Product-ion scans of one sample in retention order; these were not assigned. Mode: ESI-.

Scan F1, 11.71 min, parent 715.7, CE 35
253.0 <10>
308.3 <19>
323.4 <16>
325.6 <14>
372.3 <27>
415.4 <13>
472.5 <48>
485.3 <11>
491.4 <21>
502.9 <14>
547.4 <19>
567.8 <38>
571.5 <11>
635.7 <32>
677.7 <22>
695.7 <11>
697.7 <25>
715.7 <100>

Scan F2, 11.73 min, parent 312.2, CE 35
130.9 <30>
137.3 <49>
138.2 <100>
177.9 <30>
187.3 <41>
211.6 <18>
227.1 <18>
231.2 <25>
245.5 <23>
263.5 <16>
265.5 <23>
266.5 <24>
267.6 <39>
271.1 <29>
275.2 <25>
283.2 <55>
291.5 <39>
292.4 <32>

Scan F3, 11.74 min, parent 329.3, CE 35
112.3 <8>
144.5 <7>
158.3 <7>
164.5 <10>
172.0 <9>
196.6 <11>
204.3 <9>
222.6 <7>
224.3 <12>
240.3 <14>
242.5 <13>
244.2 <15>
248.3 <8>
268.4 <33>
282.3 <11>
288.4 <33>
308.5 <100>
310.4 <9>

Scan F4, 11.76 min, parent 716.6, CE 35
226.5 <100>
252.3 <17>
254.5 <78>
280.6 <15>
358.1 <5>
358.6 <7>
424.3 <10>
426.2 <5>
459.5 <8>
477.7 <19>
526.3 <8>
548.8 <12>
552.6 <9>
616.5 <14>
676.6 <8>
696.7 <14>
716.6 <21>

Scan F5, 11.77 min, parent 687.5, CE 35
390.6 <1>
448.8 <1>
456.8 <1>
687.2 <100>

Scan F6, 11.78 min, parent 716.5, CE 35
226.5 <49>
252.6 <68>
254.6 <100>
280.4 <33>
281.4 <7>
476.4 <11>
479.5 <9>
512.3 <25>
584.6 <7>
716.2 <48>

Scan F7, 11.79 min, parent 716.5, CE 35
226.6 <60>
252.7 <21>
254.6 <100>
258.5 <11>
280.5 <28>
396.4 <7>
422.2 <18>

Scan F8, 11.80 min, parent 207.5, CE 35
162.3 <64>
166.1 <29>
171.5 <67>
171.8 <14>
179.2 <5>
186.9 <17>
207.4 <100>

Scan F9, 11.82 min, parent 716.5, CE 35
226.5 <15>
252.7 <63>
253.2 <7>
254.6 <100>
280.4 <30>

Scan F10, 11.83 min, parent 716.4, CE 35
252.8 <42>
254.6 <100>
280.6 <23>

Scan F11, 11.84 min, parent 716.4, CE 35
226.7 <7>
252.6 <77>
254.6 <100>
280.8 <5>
459.7 <6>
716.2 <27>

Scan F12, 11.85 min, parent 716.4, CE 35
226.3 <32>
252.7 <100>
254.8 <98>
280.7 <16>
281.5 <7>
378.9 <10>
477.9 <21>
479.7 <4>
506.4 <7>
716.2 <31>

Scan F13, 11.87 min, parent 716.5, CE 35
252.7 <44>
254.6 <100>
280.6 <5>
444.7 <7>
477.9 <18>
479.9 <13>
716.2 <22>

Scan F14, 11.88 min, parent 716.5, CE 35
226.5 <13>
252.6 <100>
253.6 <9>
254.2 <5>
254.6 <96>
280.8 <5>
282.2 <9>
477.8 <34>
479.8 <4>
570.5 <5>
716.2 <52>

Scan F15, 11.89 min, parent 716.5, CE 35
226.5 <15>
252.6 <55>
254.6 <100>
280.5 <23>
281.7 <9>
282.6 <9>
430.1 <11>
477.5 <12>
716.3 <27>

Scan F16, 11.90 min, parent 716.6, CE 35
252.6 <52>
254.5 <100>
255.3 <11>
281.3 <9>
282.7 <17>
395.5 <18>
447.3 <5>
466.5 <22>

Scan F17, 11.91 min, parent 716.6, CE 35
252.7 <100>
253.7 <11>
254.6 <74>
280.6 <38>
281.4 <12>
322.6 <21>
386.6 <5>
388.4 <14>
406.6 <7>
414.4 <9>
578.5 <6>
716.7 <7>

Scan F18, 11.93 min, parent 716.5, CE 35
252.6 <88>
253.6 <16>
254.6 <100>
280.7 <39>
281.4 <36>
477.6 <12>
478.4 <16>
479.8 <6>
556.7 <6>
716.2 <25>

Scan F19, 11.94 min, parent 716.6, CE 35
252.4 <72>
253.4 <9>
254.6 <100>
280.5 <19>
304.1 <7>
354.6 <5>
387.1 <16>
388.5 <5>
394.5 <7>
494.5 <9>
585.7 <10>
616.7 <17>

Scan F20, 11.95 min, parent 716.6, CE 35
252.5 <72>
254.6 <100>
280.4 <15>
281.7 <5>
477.8 <5>
484.5 <6>

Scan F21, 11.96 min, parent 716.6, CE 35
226.7 <6>
252.6 <58>
253.6 <6>
254.7 <100>
280.5 <11>
282.7 <7>
404.7 <4>
414.3 <6>
459.8 <12>
460.6 <4>
477.7 <14>
479.9 <15>
616.7 <6>
716.2 <6>

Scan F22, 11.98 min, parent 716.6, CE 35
252.5 <59>
253.6 <4>
254.6 <100>
280.5 <9>
281.8 <7>
440.3 <6>
461.8 <5>
477.9 <8>
512.6 <7>
532.7 <7>

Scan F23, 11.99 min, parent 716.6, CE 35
252.4 <41>
254.7 <100>
280.5 <15>
300.6 <15>
392.3 <5>
406.5 <9>
410.3 <7>
412.2 <10>
496.5 <5>

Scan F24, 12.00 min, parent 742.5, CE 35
252.3 <21>
252.6 <11>
254.3 <32>
254.8 <25>
279.4 <11>
280.9 <36>
281.8 <100>
282.3 <29>
436.3 <36>
438.4 <32>
454.5 <39>
522.3 <14>
554.6 <7>
602.6 <7>

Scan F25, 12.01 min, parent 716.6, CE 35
252.5 <72>
254.6 <100>
255.6 <36>
344.5 <7>
345.9 <7>
380.6 <12>
386.3 <17>
387.6 <9>
418.5 <18>
442.3 <9>

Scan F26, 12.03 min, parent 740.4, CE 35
278.6 <100>
279.5 <6>
280.5 <90>
459.6 <7>
475.8 <17>
477.6 <29>
740.1 <29>

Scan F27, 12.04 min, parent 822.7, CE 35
254.5 <6>
330.7 <100>
374.7 <8>
400.7 <5>
507.8 <12>
716.2 <5>

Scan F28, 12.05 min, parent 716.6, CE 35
226.4 <5>
252.7 <43>
254.6 <100>
255.7 <11>
279.8 <8>
280.5 <7>
388.4 <7>
402.5 <8>
477.8 <11>
478.3 <7>
479.7 <21>
516.4 <22>
636.2 <9>

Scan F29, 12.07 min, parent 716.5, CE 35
167.5 <7>
226.3 <5>
252.6 <62>
254.7 <100>
278.6 <5>
386.5 <11>
452.5 <11>
471.8 <6>
477.7 <5>
479.6 <18>
488.3 <8>
612.7 <10>
716.2 <51>

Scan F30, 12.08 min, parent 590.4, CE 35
319.7 <100>
320.7 <7>

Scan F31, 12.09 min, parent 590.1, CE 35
319.7 <100>
320.8 <5>
589.8 <24>

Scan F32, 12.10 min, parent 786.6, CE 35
280.6 <32>
302.3 <38>
327.3 <17>
400.5 <19>
416.7 <16>
469.7 <30>
496.5 <19>
500.5 <18>
502.5 <23>
521.9 <47>
538.7 <17>
542.4 <36>
559.4 <34>
582.6 <24>
686.7 <26>
726.6 <22>
754.2 <23>
786.5 <100>

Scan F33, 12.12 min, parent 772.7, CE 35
122.3 <6>
254.6 <23>
280.7 <100>
374.5 <11>
461.7 <7>

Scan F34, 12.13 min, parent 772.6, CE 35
254.5 <30>
280.7 <100>
374.9 <19>
443.9 <5>
461.8 <7>
507.8 <9>

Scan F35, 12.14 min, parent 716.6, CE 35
254.7 <17>
387.7 <100>

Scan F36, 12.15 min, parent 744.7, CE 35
252.6 <51>
280.6 <28>
282.5 <20>
308.6 <19>
388.4 <16>
420.2 <18>
433.7 <15>
434.4 <18>
460.3 <24>
461.8 <100>
474.4 <23>
478.7 <16>
480.5 <20>
490.4 <16>
536.1 <31>
698.3 <34>
724.6 <16>
744.4 <100>

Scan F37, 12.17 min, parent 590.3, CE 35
319.7 <100>
327.7 <5>
381.8 <5>
409.6 <23>
419.9 <5>
429.6 <20>
449.7 <22>
469.6 <26>
489.7 <27>
509.7 <13>
529.8 <9>

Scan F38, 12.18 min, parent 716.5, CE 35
252.6 <13>
254.6 <22>
255.6 <7>
280.6 <7>
281.6 <4>
282.3 <4>
306.5 <3>
311.4 <1>
387.8 <8>
390.5 <3>
446.2 <2>
452.4 <6>
477.8 <9>
479.7 <6>
512.5 <2>
520.6 <2>
696.6 <4>
716.3 <100>

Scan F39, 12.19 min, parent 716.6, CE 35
252.6 <56>
254.7 <100>
280.6 <41>
338.6 <11>
386.8 <19>
387.7 <15>
388.2 <24>
404.3 <19>
414.5 <11>
416.0 <11>
428.5 <9>
448.3 <17>
466.6 <10>
488.5 <15>
492.5 <17>
538.6 <19>
616.6 <13>
700.1 <11>

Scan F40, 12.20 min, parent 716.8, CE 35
252.6 <41>
254.5 <100>
386.7 <67>
392.4 <25>
394.8 <49>
404.4 <33>
408.4 <29>
424.7 <29>
438.5 <34>
448.3 <28>
468.4 <34>
492.5 <38>
512.4 <81>
532.7 <33>
552.6 <47>
574.4 <24>
676.6 <30>
696.8 <44>

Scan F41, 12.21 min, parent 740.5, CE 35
254.7 <5>
278.8 <22>
280.2 <7>
280.8 <5>
304.7 <100>
306.0 <5>
308.8 <7>
333.1 <7>
340.5 <4>
475.7 <5>
477.7 <4>
740.2 <14>

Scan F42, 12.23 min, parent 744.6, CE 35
252.6 <46>
280.6 <85>
301.7 <46>
322.5 <23>
366.5 <72>
430.2 <23>
432.8 <74>
436.3 <90>
461.7 <77>
462.5 <41>
472.3 <100>
481.5 <26>
492.4 <26>
496.6 <28>
512.4 <36>
520.5 <67>
573.4 <26>
698.0 <44>

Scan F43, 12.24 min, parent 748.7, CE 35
258.7 <8>
300.8 <8>
302.7 <100>
303.6 <13>
328.7 <16>
400.7 <9>
417.6 <6>
435.6 <19>
443.8 <34>
461.7 <77>
463.3 <5>
476.5 <9>
688.1 <6>

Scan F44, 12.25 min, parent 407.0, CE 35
162.5 <5>
282.3 <5>
300.4 <3>
302.4 <7>
306.6 <4>
316.3 <2>
318.4 <10>
320.4 <3>
326.4 <9>
338.5 <5>
342.4 <4>
346.4 <9>
360.6 <3>
366.5 <16>
378.6 <3>
386.6 <50>
388.5 <3>
406.7 <100>

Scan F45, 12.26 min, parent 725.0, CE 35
278.4 <34>
280.7 <72>
281.6 <36>
302.6 <28>
304.6 <36>
376.6 <25>
410.6 <24>
432.6 <23>
438.9 <32>
442.7 <52>
456.5 <22>
460.6 <26>
462.7 <42>
470.4 <31>
480.6 <31>
520.5 <28>
564.5 <23>
725.0 <100>

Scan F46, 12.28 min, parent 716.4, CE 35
252.7 <7>
254.7 <66>
280.6 <100>
388.1 <6>
451.8 <9>
477.7 <11>
716.1 <50>

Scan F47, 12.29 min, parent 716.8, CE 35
252.6 <19>
254.6 <88>
255.8 <10>
280.6 <100>
387.0 <4>
451.7 <22>
477.8 <9>

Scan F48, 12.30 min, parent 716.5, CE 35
252.5 <12>
254.6 <67>
280.6 <96>
282.7 <5>
283.3 <12>
451.7 <10>
459.7 <4>
477.8 <18>
716.2 <100>

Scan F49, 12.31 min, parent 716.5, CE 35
252.7 <14>
254.6 <96>
280.6 <100>
281.5 <5>
282.9 <5>
284.4 <6>
387.7 <5>
438.5 <7>
451.8 <11>
477.7 <9>
716.3 <43>

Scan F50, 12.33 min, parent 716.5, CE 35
254.6 <100>
280.6 <84>
451.6 <31>
477.8 <13>
716.2 <56>

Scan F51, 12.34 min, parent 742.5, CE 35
280.7 <100>
477.7 <14>
742.3 <11>

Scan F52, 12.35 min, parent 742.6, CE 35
280.6 <100>

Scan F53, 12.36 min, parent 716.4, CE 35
252.7 <7>
254.7 <100>
255.8 <5>
280.7 <90>
281.7 <7>
283.1 <9>
433.6 <5>
451.6 <24>
477.9 <7>
716.2 <47>

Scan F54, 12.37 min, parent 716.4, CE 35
252.7 <13>
254.5 <88>
280.6 <100>
281.6 <6>
451.7 <12>
477.7 <7>
716.2 <41>

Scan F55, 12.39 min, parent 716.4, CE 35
150.4 <6>
254.6 <83>
280.5 <100>
281.4 <5>
282.0 <8>
282.5 <9>
716.1 <8>

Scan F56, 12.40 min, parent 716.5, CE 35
252.6 <13>
254.5 <59>
280.6 <100>
282.1 <6>
451.7 <13>
477.8 <10>
478.9 <4>
716.2 <28>

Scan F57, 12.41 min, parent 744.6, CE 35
280.7 <100>
281.7 <31>
393.9 <11>

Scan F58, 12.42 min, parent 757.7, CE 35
280.7 <25>
302.6 <21>
309.4 <17>
339.1 <23>
381.8 <21>
383.5 <19>
428.2 <17>
431.7 <83>
461.8 <43>
481.6 <18>
573.5 <24>
589.6 <25>
639.2 <100>
669.4 <34>
697.9 <17>
737.8 <19>
757.3 <46>
757.8 <59>

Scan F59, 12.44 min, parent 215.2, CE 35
106.4 <6>
130.5 <5>
131.4 <8>
136.4 <8>
154.4 <100>
155.3 <6>
156.4 <42>
157.5 <11>
168.7 <7>
194.2 <5>
196.5 <11>

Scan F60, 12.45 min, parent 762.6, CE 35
386.7 <9>
387.7 <12>
404.7 <39>
405.7 <34>
716.3 <100>
762.6 <9>

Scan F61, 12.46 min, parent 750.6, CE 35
136.4 <16>
139.3 <19>
266.8 <9>
302.7 <58>
303.5 <17>
304.5 <31>
306.6 <10>
312.7 <12>
328.7 <36>
330.7 <93>
402.7 <17>
417.6 <23>
422.7 <33>
423.8 <100>
424.8 <92>
435.5 <16>
445.7 <23>
463.8 <56>

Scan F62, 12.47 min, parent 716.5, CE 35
252.8 <9>
254.6 <67>
280.7 <100>
282.5 <8>
308.4 <6>
387.7 <9>

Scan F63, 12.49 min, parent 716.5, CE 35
195.4 <4>
252.4 <8>
253.4 <4>
254.7 <59>
280.5 <100>
384.4 <8>
386.8 <19>
387.7 <48>

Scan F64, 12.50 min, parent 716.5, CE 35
252.7 <9>
254.6 <100>
280.6 <74>
281.3 <26>
371.8 <9>
386.6 <43>
387.5 <7>
716.1 <13>

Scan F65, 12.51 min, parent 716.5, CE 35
252.5 <21>
254.6 <94>
280.7 <100>
281.7 <7>
282.6 <5>
451.6 <26>
464.4 <5>
477.7 <7>
716.2 <72>

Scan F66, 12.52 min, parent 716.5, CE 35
252.5 <25>
254.5 <100>
280.5 <88>
386.9 <5>

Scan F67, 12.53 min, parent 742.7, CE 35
280.5 <100>

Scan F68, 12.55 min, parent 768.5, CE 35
302.8 <25>
303.6 <62>
304.8 <100>
306.6 <27>
309.0 <6>
330.6 <5>
332.6 <5>
502.6 <6>

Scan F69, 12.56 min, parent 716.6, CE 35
252.6 <16>
254.7 <72>
280.6 <100>
282.4 <9>
433.5 <6>
451.7 <9>
477.7 <10>
479.6 <7>

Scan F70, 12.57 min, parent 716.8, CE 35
252.6 <8>
254.7 <56>
280.6 <100>
386.7 <5>
387.8 <6>
451.6 <6>
477.8 <5>
480.0 <15>

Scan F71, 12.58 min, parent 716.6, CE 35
252.5 <11>
254.6 <85>
280.6 <100>
451.7 <13>
480.0 <7>
716.3 <62>

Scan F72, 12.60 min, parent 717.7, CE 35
254.5 <20>
255.7 <22>
280.6 <100>
281.8 <96>

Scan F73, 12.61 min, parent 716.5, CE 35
252.6 <5>
254.6 <51>
280.7 <100>
282.6 <5>
451.9 <24>
477.7 <16>
716.2 <28>

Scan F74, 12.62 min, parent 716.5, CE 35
252.7 <18>
254.5 <41>
280.5 <100>
387.6 <17>
418.3 <7>
433.6 <11>
451.6 <47>
716.2 <53>

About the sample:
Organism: Mus musculus
MS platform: ABI Sciex 5500 QTrap
Sample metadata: time: embryonic day 18.5; method: EMS with IDA, negative mode, C18; genotype: wild type; material: embryonic eye lens; sample source: Eye lens tissue
Project: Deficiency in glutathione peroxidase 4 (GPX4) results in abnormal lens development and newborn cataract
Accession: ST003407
